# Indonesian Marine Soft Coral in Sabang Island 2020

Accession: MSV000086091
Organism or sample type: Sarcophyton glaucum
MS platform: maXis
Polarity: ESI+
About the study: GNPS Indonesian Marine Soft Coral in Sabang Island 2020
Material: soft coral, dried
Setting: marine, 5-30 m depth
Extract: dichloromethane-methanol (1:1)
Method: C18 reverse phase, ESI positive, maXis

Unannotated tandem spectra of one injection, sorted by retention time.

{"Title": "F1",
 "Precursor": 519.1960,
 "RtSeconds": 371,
 "peakList": [[271.081, 0.008], [289.091, 0.009], [371.175, 0.198], [372.178, 0.039], [373.181, 0.006], [519.196, 1.000]]}

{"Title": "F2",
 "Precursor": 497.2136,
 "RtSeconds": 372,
 "peakList": [[83.052, 0.241], [101.064, 0.103], [121.001, 0.021], [148.998, 1.000], [150.002, 0.105], [167.010, 0.031]]}

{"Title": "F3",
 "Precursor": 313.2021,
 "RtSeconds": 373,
 "peakList": [[105.040, 0.139], [129.042, 0.120], [131.056, 0.107], [133.074, 0.104], [143.060, 0.094], [145.077, 0.202], [156.068, 0.091], [159.093, 0.112], [173.074, 0.095], [313.202, 1.000]]}

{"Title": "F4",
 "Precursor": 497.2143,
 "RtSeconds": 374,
 "peakList": [[83.053, 0.221], [101.064, 0.078], [123.051, 0.080], [143.049, 0.078], [148.998, 1.000], [150.003, 0.091], [177.102, 0.071], [297.135, 0.074], [328.161, 0.072], [495.270, 0.112]]}

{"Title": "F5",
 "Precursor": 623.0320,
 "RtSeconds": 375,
 "peakList": [[393.963, 0.144], [413.970, 0.102], [415.965, 0.103], [455.983, 0.137], [475.989, 0.163], [477.985, 0.271], [540.004, 0.753], [541.005, 0.090], [558.015, 0.245], [623.032, 1.000]]}

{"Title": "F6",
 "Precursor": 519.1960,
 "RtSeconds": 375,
 "peakList": [[183.047, 0.009], [223.125, 0.009], [271.077, 0.011], [325.210, 0.020], [338.186, 0.011], [371.173, 0.197], [372.179, 0.041], [373.183, 0.012], [517.357, 0.009], [519.195, 1.000]]}

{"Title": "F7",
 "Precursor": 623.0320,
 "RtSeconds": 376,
 "peakList": [[393.963, 0.168], [413.971, 0.098], [415.966, 0.116], [455.982, 0.157], [475.990, 0.166], [477.985, 0.285], [540.004, 0.840], [541.006, 0.102], [558.015, 0.256], [623.032, 1.000]]}

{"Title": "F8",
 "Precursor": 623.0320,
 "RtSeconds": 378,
 "peakList": [[393.963, 0.214], [413.971, 0.122], [415.966, 0.118], [455.984, 0.163], [475.990, 0.194], [477.985, 0.307], [540.003, 0.868], [541.008, 0.107], [558.014, 0.270], [623.032, 1.000]]}

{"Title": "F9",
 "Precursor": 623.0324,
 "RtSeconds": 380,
 "peakList": [[393.963, 0.170], [413.971, 0.121], [415.967, 0.113], [455.983, 0.159], [475.989, 0.160], [477.985, 0.296], [540.004, 0.776], [541.007, 0.092], [558.015, 0.254], [623.032, 1.000]]}

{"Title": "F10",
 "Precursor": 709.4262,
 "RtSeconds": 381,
 "peakList": [[343.213, 0.220], [357.196, 0.220], [371.179, 0.255], [373.193, 0.549], [387.166, 0.411], [389.185, 0.606], [391.200, 0.426], [706.407, 0.333], [707.417, 1.000], [709.425, 0.908]]}

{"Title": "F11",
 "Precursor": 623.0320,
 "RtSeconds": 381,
 "peakList": [[331.943, 0.114], [393.964, 0.194], [415.966, 0.117], [455.983, 0.171], [475.989, 0.171], [477.985, 0.327], [540.004, 0.854], [541.006, 0.106], [558.015, 0.280], [623.032, 1.000]]}

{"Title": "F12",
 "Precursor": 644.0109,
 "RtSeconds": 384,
 "peakList": [[264.253, 0.202], [325.202, 0.319], [327.219, 0.198], [341.199, 0.214], [500.482, 0.189], [502.495, 0.644], [518.492, 0.342], [520.507, 1.000], [521.510, 0.324], [644.010, 0.214]]}

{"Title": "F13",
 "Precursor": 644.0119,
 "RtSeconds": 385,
 "peakList": [[264.255, 0.313], [280.250, 0.168], [325.202, 1.000], [326.206, 0.195], [341.198, 0.620], [342.203, 0.138], [500.478, 0.139], [502.495, 0.370], [518.488, 0.181], [520.507, 0.273]]}

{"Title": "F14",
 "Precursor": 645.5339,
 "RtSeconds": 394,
 "peakList": [[264.254, 0.373], [325.203, 1.000], [326.206, 0.292], [341.198, 0.794], [500.480, 0.249], [502.495, 0.505], [503.499, 0.251], [518.493, 0.232], [520.506, 0.611], [521.514, 0.213]]}

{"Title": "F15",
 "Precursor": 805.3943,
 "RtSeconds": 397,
 "peakList": [[184.052, 0.018], [287.111, 0.005], [325.207, 0.006], [326.208, 0.006], [343.218, 0.008], [375.173, 0.007], [657.376, 0.009], [658.390, 0.008], [803.436, 0.005], [805.391, 1.000]]}

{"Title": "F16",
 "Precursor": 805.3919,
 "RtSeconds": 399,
 "peakList": [[107.056, 0.031], [184.052, 0.081], [187.096, 0.034], [215.125, 0.047], [355.181, 0.030], [485.231, 0.028], [657.375, 0.041], [803.489, 0.029], [803.544, 0.035], [805.394, 1.000]]}

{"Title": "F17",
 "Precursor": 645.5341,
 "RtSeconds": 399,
 "peakList": [[262.239, 0.422], [264.254, 1.000], [280.249, 0.301], [325.206, 0.394], [500.477, 0.366], [502.493, 0.983], [503.501, 0.318], [518.488, 0.437], [520.505, 0.918], [521.509, 0.361]]}

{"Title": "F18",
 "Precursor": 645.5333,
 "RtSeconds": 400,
 "peakList": [[262.240, 0.296], [264.254, 0.612], [280.251, 0.261], [325.202, 0.252], [500.477, 0.325], [502.495, 1.000], [503.499, 0.409], [518.491, 0.243], [520.505, 0.802], [521.512, 0.244]]}

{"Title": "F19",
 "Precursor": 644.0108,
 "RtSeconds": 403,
 "peakList": [[262.239, 0.195], [264.252, 0.335], [325.203, 0.331], [327.218, 0.185], [500.480, 0.268], [502.496, 0.597], [518.491, 0.500], [519.492, 0.194], [520.506, 1.000], [521.508, 0.442]]}

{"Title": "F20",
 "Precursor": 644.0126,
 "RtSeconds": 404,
 "peakList": [[264.254, 0.836], [280.249, 0.527], [325.204, 0.435], [341.201, 0.252], [500.478, 0.490], [502.495, 0.958], [503.498, 0.365], [518.495, 0.385], [520.504, 1.000], [521.510, 0.421]]}

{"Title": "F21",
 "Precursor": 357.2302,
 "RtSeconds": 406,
 "peakList": [[121.072, 0.066], [123.054, 0.043], [183.098, 0.054], [185.112, 0.044], [187.089, 0.044], [231.118, 0.075], [355.175, 0.173], [355.218, 0.227], [355.276, 0.109], [357.230, 1.000]]}

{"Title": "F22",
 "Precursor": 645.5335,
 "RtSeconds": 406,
 "peakList": [[264.255, 0.682], [280.250, 0.336], [325.202, 0.340], [341.197, 0.310], [500.479, 0.478], [502.494, 1.000], [503.499, 0.431], [518.489, 0.293], [520.505, 0.903], [521.507, 0.312]]}

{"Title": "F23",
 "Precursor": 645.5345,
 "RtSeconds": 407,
 "peakList": [[262.237, 0.286], [264.254, 0.680], [265.254, 0.225], [280.250, 0.397], [500.476, 0.431], [502.495, 1.000], [503.498, 0.432], [518.492, 0.553], [520.507, 0.955], [521.509, 0.333]]}

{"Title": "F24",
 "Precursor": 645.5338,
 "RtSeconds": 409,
 "peakList": [[264.254, 1.000], [265.259, 0.155], [280.249, 0.510], [500.478, 0.443], [502.493, 0.927], [503.498, 0.246], [518.493, 0.353], [519.495, 0.205], [520.505, 0.827], [521.511, 0.392]]}

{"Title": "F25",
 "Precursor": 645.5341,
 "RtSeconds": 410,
 "peakList": [[262.240, 0.350], [264.253, 0.767], [280.251, 0.287], [327.219, 0.204], [500.480, 0.345], [502.496, 1.000], [503.496, 0.315], [518.494, 0.447], [520.507, 0.840], [521.510, 0.361]]}

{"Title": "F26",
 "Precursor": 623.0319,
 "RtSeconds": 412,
 "peakList": [[331.944, 0.117], [393.963, 0.200], [413.970, 0.125], [415.965, 0.122], [455.983, 0.158], [475.990, 0.183], [477.986, 0.349], [540.004, 0.838], [558.016, 0.264], [623.032, 1.000]]}

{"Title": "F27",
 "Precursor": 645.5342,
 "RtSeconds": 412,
 "peakList": [[262.238, 0.286], [264.254, 0.757], [280.249, 0.398], [500.479, 0.371], [501.483, 0.205], [502.496, 1.000], [503.498, 0.382], [518.487, 0.368], [520.508, 0.884], [521.511, 0.303]]}

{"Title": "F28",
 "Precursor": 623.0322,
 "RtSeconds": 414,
 "peakList": [[393.963, 0.200], [413.971, 0.139], [415.966, 0.128], [455.983, 0.173], [475.990, 0.197], [477.984, 0.356], [540.004, 0.904], [541.008, 0.104], [558.016, 0.288], [623.032, 1.000]]}

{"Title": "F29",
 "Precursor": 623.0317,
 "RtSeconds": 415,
 "peakList": [[393.963, 0.149], [413.970, 0.102], [415.966, 0.095], [455.982, 0.142], [475.989, 0.171], [477.985, 0.279], [540.004, 0.759], [541.005, 0.090], [558.015, 0.246], [623.032, 1.000]]}

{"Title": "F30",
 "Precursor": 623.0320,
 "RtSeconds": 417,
 "peakList": [[393.963, 0.180], [413.971, 0.135], [415.967, 0.118], [455.984, 0.173], [475.990, 0.187], [477.986, 0.305], [540.004, 0.846], [541.007, 0.121], [558.015, 0.289], [623.032, 1.000]]}

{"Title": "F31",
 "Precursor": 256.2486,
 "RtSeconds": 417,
 "peakList": [[88.043, 0.042], [102.059, 0.118], [120.065, 0.052], [143.061, 0.055], [172.153, 0.047], [200.181, 0.041], [212.216, 0.044], [256.248, 1.000]]}

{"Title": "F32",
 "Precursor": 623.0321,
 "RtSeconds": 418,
 "peakList": [[331.943, 0.115], [393.962, 0.188], [413.969, 0.131], [415.965, 0.111], [455.983, 0.171], [475.988, 0.208], [477.985, 0.341], [540.004, 0.897], [558.015, 0.277], [623.032, 1.000]]}

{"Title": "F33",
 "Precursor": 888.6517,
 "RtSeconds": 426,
 "peakList": [[104.077, 0.458], [184.054, 0.325], [368.042, 0.152], [482.356, 0.178], [483.358, 0.148], [502.499, 0.196], [510.391, 0.195], [518.492, 0.252], [520.504, 0.447], [888.651, 1.000]]}

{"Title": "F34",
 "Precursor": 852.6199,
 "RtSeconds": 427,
 "peakList": [[85.067, 0.073], [127.119, 0.059], [141.137, 0.050], [184.050, 0.180], [428.310, 0.080], [429.312, 0.066], [665.587, 0.066], [667.604, 1.000], [668.608, 0.453], [669.605, 0.085]]}

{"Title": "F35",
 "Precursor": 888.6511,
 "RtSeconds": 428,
 "peakList": [[104.077, 0.350], [184.052, 0.264], [264.252, 0.115], [368.043, 0.155], [482.357, 0.291], [502.496, 0.111], [510.387, 0.345], [518.487, 0.121], [520.507, 0.315], [888.655, 1.000]]}

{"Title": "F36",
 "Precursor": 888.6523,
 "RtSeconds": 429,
 "peakList": [[104.077, 0.499], [184.051, 0.402], [368.039, 0.147], [482.357, 0.265], [502.496, 0.186], [510.390, 0.179], [518.495, 0.214], [520.503, 0.403], [521.509, 0.147], [888.651, 1.000]]}

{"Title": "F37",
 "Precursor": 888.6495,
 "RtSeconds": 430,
 "peakList": [[104.077, 0.543], [184.051, 0.332], [368.040, 0.119], [482.357, 0.456], [483.361, 0.112], [510.392, 0.272], [518.489, 0.197], [520.508, 0.439], [521.512, 0.214], [888.653, 1.000]]}

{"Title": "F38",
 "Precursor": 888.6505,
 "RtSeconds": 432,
 "peakList": [[104.077, 0.459], [184.052, 0.291], [368.044, 0.129], [482.360, 0.234], [502.495, 0.129], [510.388, 0.272], [518.482, 0.133], [520.505, 0.372], [870.635, 0.133], [888.651, 1.000]]}

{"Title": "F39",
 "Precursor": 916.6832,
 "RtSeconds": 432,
 "peakList": [[104.077, 0.384], [184.051, 0.217], [333.231, 0.244], [343.211, 0.076], [492.379, 0.065], [495.299, 0.068], [510.392, 0.481], [511.389, 0.110], [572.351, 0.083], [916.683, 1.000]]}

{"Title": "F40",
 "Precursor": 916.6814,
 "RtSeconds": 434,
 "peakList": [[104.077, 0.504], [184.051, 0.184], [333.232, 0.307], [495.291, 0.076], [510.390, 0.449], [511.394, 0.177], [548.539, 0.152], [572.350, 0.110], [899.676, 0.096], [916.684, 1.000]]}

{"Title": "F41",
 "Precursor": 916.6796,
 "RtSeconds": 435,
 "peakList": [[104.077, 0.510], [184.053, 0.332], [333.233, 0.326], [495.291, 0.132], [510.388, 0.492], [511.395, 0.173], [548.535, 0.119], [572.343, 0.091], [898.667, 0.125], [916.679, 1.000]]}

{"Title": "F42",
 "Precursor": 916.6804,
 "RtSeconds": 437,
 "peakList": [[104.077, 0.365], [184.053, 0.219], [333.231, 0.365], [495.292, 0.084], [510.389, 0.615], [511.394, 0.125], [549.543, 0.138], [655.579, 0.083], [898.679, 0.111], [916.684, 1.000]]}

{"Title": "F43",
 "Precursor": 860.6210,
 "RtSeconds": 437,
 "peakList": [[104.076, 0.501], [184.050, 0.286], [343.212, 0.167], [482.357, 0.710], [483.361, 0.165], [545.324, 0.069], [843.614, 0.069], [857.667, 0.097], [858.592, 0.068], [860.622, 1.000]]}

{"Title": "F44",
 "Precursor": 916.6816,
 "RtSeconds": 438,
 "peakList": [[104.077, 0.389], [184.053, 0.288], [333.233, 0.503], [495.293, 0.137], [510.388, 0.636], [511.392, 0.150], [548.541, 0.107], [655.571, 0.093], [898.667, 0.134], [916.686, 1.000]]}

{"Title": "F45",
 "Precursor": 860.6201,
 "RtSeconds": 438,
 "peakList": [[104.076, 0.303], [184.054, 0.322], [482.355, 0.565], [483.363, 0.108], [484.361, 0.065], [544.314, 0.124], [790.572, 0.070], [842.594, 0.094], [857.542, 0.055], [860.618, 1.000]]}

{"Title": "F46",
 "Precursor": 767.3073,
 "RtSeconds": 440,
 "peakList": [[124.970, 0.007], [146.956, 0.009], [184.052, 0.248], [185.055, 0.014], [371.174, 0.013], [619.288, 0.049], [620.285, 0.020], [621.297, 0.007], [709.512, 0.008], [767.307, 1.000]]}

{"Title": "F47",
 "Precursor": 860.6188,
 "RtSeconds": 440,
 "peakList": [[104.076, 0.461], [105.080, 0.077], [184.052, 0.325], [185.054, 0.069], [464.349, 0.075], [482.355, 0.660], [483.362, 0.131], [544.301, 0.074], [842.609, 0.084], [860.618, 1.000]]}

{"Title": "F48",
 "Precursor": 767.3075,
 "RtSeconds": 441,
 "peakList": [[184.052, 0.087], [185.056, 0.005], [371.175, 0.014], [619.287, 0.065], [620.291, 0.026], [621.297, 0.005], [767.307, 1.000]]}

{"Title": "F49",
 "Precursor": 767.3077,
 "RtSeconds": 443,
 "peakList": [[184.052, 1.000], [185.055, 0.060], [619.290, 0.073], [620.293, 0.027], [709.522, 0.031], [767.307, 0.757]]}

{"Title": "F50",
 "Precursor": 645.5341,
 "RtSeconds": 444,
 "peakList": [[262.238, 0.472], [264.255, 0.638], [280.249, 0.360], [500.482, 0.470], [502.494, 1.000], [503.497, 0.369], [518.489, 0.490], [520.507, 0.740], [521.509, 0.339], [522.518, 0.276]]}

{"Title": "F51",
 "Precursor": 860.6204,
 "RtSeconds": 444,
 "peakList": [[104.077, 0.382], [184.051, 0.365], [226.932, 0.054], [464.350, 0.067], [482.357, 0.605], [483.363, 0.130], [544.323, 0.066], [792.595, 0.071], [842.613, 0.094], [860.618, 1.000]]}

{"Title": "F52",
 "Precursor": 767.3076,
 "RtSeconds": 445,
 "peakList": [[146.958, 0.021], [184.052, 1.000], [185.053, 0.062], [453.293, 0.044], [709.518, 0.029], [767.308, 0.316]]}

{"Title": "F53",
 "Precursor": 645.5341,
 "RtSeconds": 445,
 "peakList": [[262.239, 0.375], [264.254, 0.646], [280.252, 0.401], [500.480, 0.514], [502.494, 0.926], [503.498, 0.323], [518.489, 0.420], [520.504, 1.000], [521.509, 0.376], [522.520, 0.252]]}

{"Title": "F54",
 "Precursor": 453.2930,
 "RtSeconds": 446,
 "peakList": [[133.075, 0.023], [149.034, 0.048], [159.092, 0.037], [167.045, 1.000], [168.049, 0.057], [309.212, 0.031], [327.218, 0.241], [328.220, 0.046], [377.296, 0.032], [453.292, 0.740]]}

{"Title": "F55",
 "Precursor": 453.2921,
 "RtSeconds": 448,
 "peakList": [[104.076, 0.033], [137.108, 0.033], [167.045, 1.000], [168.050, 0.058], [171.094, 0.037], [193.071, 0.042], [309.211, 0.049], [327.219, 0.223], [328.220, 0.058], [453.290, 0.572]]}

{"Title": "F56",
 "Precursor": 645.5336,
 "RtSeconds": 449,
 "peakList": [[262.239, 0.228], [264.254, 0.611], [280.251, 0.338], [500.478, 0.544], [502.494, 0.864], [503.500, 0.304], [518.490, 0.502], [520.506, 1.000], [521.513, 0.270], [522.519, 0.272]]}

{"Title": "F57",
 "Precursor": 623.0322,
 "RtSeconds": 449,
 "peakList": [[331.944, 0.112], [393.963, 0.209], [413.970, 0.133], [415.965, 0.135], [455.982, 0.164], [475.990, 0.198], [477.985, 0.337], [540.003, 0.868], [558.015, 0.290], [623.032, 1.000]]}

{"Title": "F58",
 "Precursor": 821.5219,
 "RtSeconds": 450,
 "peakList": [[181.026, 0.063], [184.053, 0.141], [343.214, 1.000], [344.217, 0.217], [345.221, 0.027], [361.227, 0.025], [501.279, 0.184], [502.282, 0.058], [759.529, 0.029], [818.604, 0.024]]}

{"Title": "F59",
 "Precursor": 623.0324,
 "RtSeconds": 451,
 "peakList": [[331.944, 0.097], [393.962, 0.197], [413.970, 0.127], [415.966, 0.106], [455.983, 0.167], [475.990, 0.194], [477.985, 0.355], [540.005, 0.878], [558.015, 0.268], [623.032, 1.000]]}

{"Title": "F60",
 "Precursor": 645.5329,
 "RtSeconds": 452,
 "peakList": [[262.236, 0.329], [264.254, 0.866], [280.249, 0.419], [500.480, 0.731], [502.493, 1.000], [503.501, 0.349], [518.490, 0.465], [520.507, 0.886], [521.511, 0.359], [522.520, 0.376]]}

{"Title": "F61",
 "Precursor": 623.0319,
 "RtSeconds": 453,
 "peakList": [[331.942, 0.109], [393.963, 0.208], [413.970, 0.124], [415.966, 0.117], [455.982, 0.157], [475.989, 0.201], [477.985, 0.345], [540.004, 0.885], [558.014, 0.266], [623.032, 1.000]]}

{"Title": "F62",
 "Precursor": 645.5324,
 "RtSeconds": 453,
 "peakList": [[262.240, 0.427], [264.253, 0.958], [280.251, 0.374], [500.479, 0.634], [502.496, 1.000], [503.499, 0.446], [518.490, 0.736], [520.507, 0.882], [521.509, 0.480], [522.526, 0.334]]}

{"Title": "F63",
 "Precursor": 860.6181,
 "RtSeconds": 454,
 "peakList": [[104.077, 0.541], [184.053, 0.417], [185.054, 0.082], [453.299, 0.078], [464.345, 0.082], [482.356, 0.508], [544.316, 0.081], [842.592, 0.074], [842.628, 0.092], [860.620, 1.000]]}

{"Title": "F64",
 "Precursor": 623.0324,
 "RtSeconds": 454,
 "peakList": [[331.941, 0.092], [393.963, 0.189], [413.970, 0.115], [415.965, 0.114], [455.983, 0.167], [475.989, 0.174], [477.986, 0.332], [540.004, 0.820], [558.016, 0.282], [623.032, 1.000]]}

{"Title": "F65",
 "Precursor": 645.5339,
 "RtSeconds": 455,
 "peakList": [[262.237, 0.382], [264.254, 0.595], [280.249, 0.352], [500.477, 0.534], [502.495, 0.992], [503.498, 0.356], [518.491, 0.628], [520.505, 1.000], [521.506, 0.330], [522.524, 0.348]]}

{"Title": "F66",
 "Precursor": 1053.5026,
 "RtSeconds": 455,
 "peakList": [[161.079, 0.014], [226.931, 0.013], [321.167, 0.012], [341.201, 0.014], [349.182, 0.015], [397.189, 0.012], [440.214, 0.017], [587.545, 0.012], [1051.649, 0.012], [1053.501, 1.000]]}

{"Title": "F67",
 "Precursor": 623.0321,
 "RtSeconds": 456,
 "peakList": [[331.943, 0.100], [393.964, 0.199], [413.970, 0.122], [415.965, 0.131], [455.983, 0.163], [475.990, 0.187], [477.985, 0.323], [540.004, 0.866], [558.015, 0.265], [623.032, 1.000]]}

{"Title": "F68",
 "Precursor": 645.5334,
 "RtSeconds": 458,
 "peakList": [[262.236, 0.320], [264.254, 0.730], [280.251, 0.390], [500.479, 0.691], [502.496, 0.822], [503.494, 0.540], [518.489, 0.582], [520.506, 1.000], [521.507, 0.269], [522.520, 0.366]]}

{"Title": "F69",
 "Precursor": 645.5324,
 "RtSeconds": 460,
 "peakList": [[262.237, 0.379], [264.254, 0.743], [280.250, 0.478], [500.481, 0.700], [502.494, 0.959], [503.501, 0.386], [518.491, 0.543], [520.505, 1.000], [521.508, 0.469], [522.523, 0.523]]}

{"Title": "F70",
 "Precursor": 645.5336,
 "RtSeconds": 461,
 "peakList": [[262.238, 0.502], [264.253, 0.688], [280.250, 0.342], [500.480, 0.682], [502.493, 1.000], [503.500, 0.340], [518.492, 0.562], [520.505, 0.922], [521.507, 0.422], [522.522, 0.448]]}

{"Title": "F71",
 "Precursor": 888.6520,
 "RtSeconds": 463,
 "peakList": [[104.076, 0.477], [184.052, 0.310], [482.357, 0.330], [502.492, 0.143], [510.388, 0.292], [518.487, 0.102], [520.504, 0.268], [521.515, 0.112], [870.643, 0.146], [888.649, 1.000]]}

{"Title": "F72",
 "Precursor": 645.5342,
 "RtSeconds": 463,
 "peakList": [[262.238, 0.338], [264.252, 0.881], [280.250, 0.351], [500.480, 0.611], [502.496, 0.965], [503.498, 0.371], [518.488, 0.647], [520.506, 1.000], [521.510, 0.435], [522.520, 0.542]]}

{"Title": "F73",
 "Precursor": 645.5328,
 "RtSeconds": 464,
 "peakList": [[262.237, 0.357], [264.255, 0.879], [280.250, 0.521], [500.480, 0.771], [502.494, 1.000], [503.497, 0.407], [518.491, 0.768], [520.505, 0.915], [521.509, 0.385], [522.521, 0.681]]}

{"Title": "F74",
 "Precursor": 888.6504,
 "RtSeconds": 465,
 "peakList": [[104.076, 0.515], [184.051, 0.285], [368.042, 0.144], [482.356, 0.470], [502.495, 0.173], [510.388, 0.322], [518.493, 0.123], [520.507, 0.402], [701.610, 0.125], [888.650, 1.000]]}

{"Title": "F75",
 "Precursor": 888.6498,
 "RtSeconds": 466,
 "peakList": [[104.077, 0.505], [184.052, 0.466], [368.043, 0.119], [482.358, 0.346], [483.367, 0.128], [510.387, 0.306], [520.506, 0.279], [521.508, 0.174], [870.650, 0.118], [888.652, 1.000]]}

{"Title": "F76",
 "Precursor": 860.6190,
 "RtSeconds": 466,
 "peakList": [[104.076, 0.547], [184.051, 0.354], [361.266, 0.048], [464.349, 0.085], [482.356, 0.567], [483.365, 0.089], [544.311, 0.098], [790.569, 0.059], [842.615, 0.118], [860.619, 1.000]]}

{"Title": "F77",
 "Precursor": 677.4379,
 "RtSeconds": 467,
 "peakList": [[231.119, 0.116], [273.131, 0.130], [341.199, 0.166], [342.205, 0.117], [357.198, 0.138], [391.200, 0.120], [631.431, 0.108], [674.411, 0.107], [675.423, 0.882], [677.441, 1.000]]}

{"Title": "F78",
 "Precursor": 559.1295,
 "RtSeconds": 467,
 "peakList": [[225.046, 0.010], [283.030, 0.012], [301.049, 0.009], [355.053, 0.008], [357.058, 0.027], [358.062, 0.009], [503.346, 0.008], [544.381, 0.008], [557.340, 0.008], [559.128, 1.000]]}

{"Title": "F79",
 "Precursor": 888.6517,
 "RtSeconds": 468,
 "peakList": [[104.077, 0.555], [184.051, 0.337], [482.356, 0.359], [502.493, 0.234], [510.390, 0.321], [518.492, 0.141], [520.501, 0.246], [521.505, 0.195], [701.608, 0.149], [888.653, 1.000]]}

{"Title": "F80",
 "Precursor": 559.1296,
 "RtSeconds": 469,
 "peakList": [[125.066, 0.017], [137.067, 0.016], [148.094, 0.018], [154.991, 0.015], [207.014, 0.017], [260.202, 0.016], [284.988, 0.016], [316.891, 0.017], [435.211, 0.019], [559.130, 1.000]]}

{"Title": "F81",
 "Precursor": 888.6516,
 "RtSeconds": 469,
 "peakList": [[104.076, 0.484], [184.053, 0.214], [482.360, 0.339], [510.385, 0.205], [511.395, 0.121], [518.484, 0.122], [520.502, 0.297], [521.507, 0.115], [701.609, 0.111], [888.651, 1.000]]}

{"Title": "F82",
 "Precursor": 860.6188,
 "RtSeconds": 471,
 "peakList": [[104.076, 0.568], [105.080, 0.113], [184.053, 0.438], [185.055, 0.089], [464.351, 0.080], [482.356, 0.488], [483.358, 0.103], [792.583, 0.071], [857.664, 0.073], [860.620, 1.000]]}

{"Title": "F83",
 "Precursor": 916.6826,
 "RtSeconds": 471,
 "peakList": [[104.077, 0.434], [184.051, 0.257], [510.390, 0.542], [511.397, 0.136], [530.524, 0.066], [572.349, 0.070], [898.670, 0.092], [899.672, 0.076], [914.656, 0.054], [916.679, 1.000]]}

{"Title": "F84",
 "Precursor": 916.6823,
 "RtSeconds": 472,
 "peakList": [[104.075, 0.457], [105.081, 0.072], [184.053, 0.346], [492.381, 0.092], [510.387, 0.486], [511.392, 0.220], [548.539, 0.087], [572.353, 0.106], [898.662, 0.085], [916.680, 1.000]]}

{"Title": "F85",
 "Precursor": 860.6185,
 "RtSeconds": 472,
 "peakList": [[104.076, 0.498], [184.054, 0.422], [464.351, 0.116], [482.356, 0.413], [483.362, 0.117], [544.314, 0.126], [793.601, 0.086], [842.611, 0.099], [858.591, 0.070], [860.618, 1.000]]}

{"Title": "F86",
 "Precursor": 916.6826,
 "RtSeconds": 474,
 "peakList": [[104.076, 0.444], [184.051, 0.410], [333.232, 0.112], [510.388, 0.620], [511.391, 0.213], [530.527, 0.074], [548.545, 0.087], [549.545, 0.071], [655.564, 0.117], [916.682, 1.000]]}

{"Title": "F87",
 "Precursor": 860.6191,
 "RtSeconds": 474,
 "peakList": [[104.077, 0.387], [184.052, 0.212], [482.358, 0.406], [483.362, 0.201], [484.361, 0.060], [544.317, 0.077], [562.326, 0.050], [790.578, 0.043], [842.615, 0.096], [860.619, 1.000]]}

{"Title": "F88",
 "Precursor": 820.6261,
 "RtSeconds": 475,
 "peakList": [[146.956, 0.031], [184.052, 1.000], [185.056, 0.069], [635.541, 0.036], [639.586, 0.024], [759.532, 0.136], [760.529, 0.098], [818.603, 0.105], [818.699, 0.025], [820.623, 0.114]]}

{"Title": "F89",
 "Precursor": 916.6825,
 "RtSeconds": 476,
 "peakList": [[104.076, 0.409], [105.077, 0.067], [184.051, 0.310], [333.232, 0.068], [510.389, 0.517], [511.393, 0.155], [548.539, 0.151], [549.542, 0.057], [912.732, 0.054], [916.684, 1.000]]}

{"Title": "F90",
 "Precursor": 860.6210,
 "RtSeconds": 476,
 "peakList": [[104.076, 0.576], [184.052, 0.479], [482.356, 0.635], [483.364, 0.134], [544.309, 0.060], [673.573, 0.076], [790.570, 0.067], [842.616, 0.175], [857.668, 0.076], [860.616, 1.000]]}

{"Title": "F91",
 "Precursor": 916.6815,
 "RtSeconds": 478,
 "peakList": [[104.077, 0.360], [184.051, 0.204], [510.388, 0.575], [511.389, 0.163], [548.536, 0.067], [572.351, 0.064], [655.564, 0.082], [898.681, 0.104], [912.723, 0.076], [916.680, 1.000]]}

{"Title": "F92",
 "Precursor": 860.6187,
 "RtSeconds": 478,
 "peakList": [[104.076, 0.471], [184.052, 0.246], [482.357, 0.536], [483.362, 0.260], [731.497, 0.059], [792.592, 0.109], [842.598, 0.112], [843.605, 0.068], [858.576, 0.058], [860.620, 1.000]]}

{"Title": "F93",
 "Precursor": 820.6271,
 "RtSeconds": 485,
 "peakList": [[146.958, 0.041], [184.052, 1.000], [185.055, 0.090], [635.542, 0.046], [759.537, 0.176], [760.535, 0.083], [761.538, 0.039], [818.605, 0.081], [818.708, 0.035], [820.620, 0.140]]}

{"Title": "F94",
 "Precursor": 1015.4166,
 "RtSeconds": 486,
 "peakList": [[818.620, 0.007], [867.388, 0.006], [1015.416, 1.000]]}

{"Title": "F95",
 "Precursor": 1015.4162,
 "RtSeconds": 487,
 "peakList": [[867.398, 0.008], [1015.416, 1.000]]}

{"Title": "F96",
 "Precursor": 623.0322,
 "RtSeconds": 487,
 "peakList": [[393.962, 0.158], [413.970, 0.125], [415.965, 0.104], [455.983, 0.138], [475.990, 0.180], [477.985, 0.299], [540.004, 0.826], [541.007, 0.090], [558.016, 0.258], [623.032, 1.000]]}

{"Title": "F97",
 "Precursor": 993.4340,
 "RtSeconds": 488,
 "peakList": [[83.052, 0.219], [101.064, 0.371], [148.998, 1.000], [167.010, 0.176], [231.084, 0.327], [249.097, 0.296], [331.180, 0.340], [497.213, 0.141], [507.271, 0.105], [931.573, 0.144]]}

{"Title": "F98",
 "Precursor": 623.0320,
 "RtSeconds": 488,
 "peakList": [[331.944, 0.144], [393.964, 0.205], [413.970, 0.152], [455.981, 0.163], [475.990, 0.196], [477.985, 0.357], [540.004, 0.871], [541.007, 0.119], [558.016, 0.285], [623.031, 1.000]]}

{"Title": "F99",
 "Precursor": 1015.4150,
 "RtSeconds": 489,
 "peakList": [[325.195, 0.041], [327.216, 0.045], [333.191, 0.038], [451.256, 0.052], [495.428, 0.044], [696.475, 0.043], [954.549, 0.047], [1012.633, 0.046], [1013.576, 0.039], [1015.416, 1.000]]}

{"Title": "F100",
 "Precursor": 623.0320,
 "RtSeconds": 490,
 "peakList": [[331.943, 0.099], [393.963, 0.193], [413.970, 0.119], [415.965, 0.115], [455.983, 0.177], [475.989, 0.205], [477.985, 0.321], [540.004, 0.852], [558.014, 0.261], [623.032, 1.000]]}
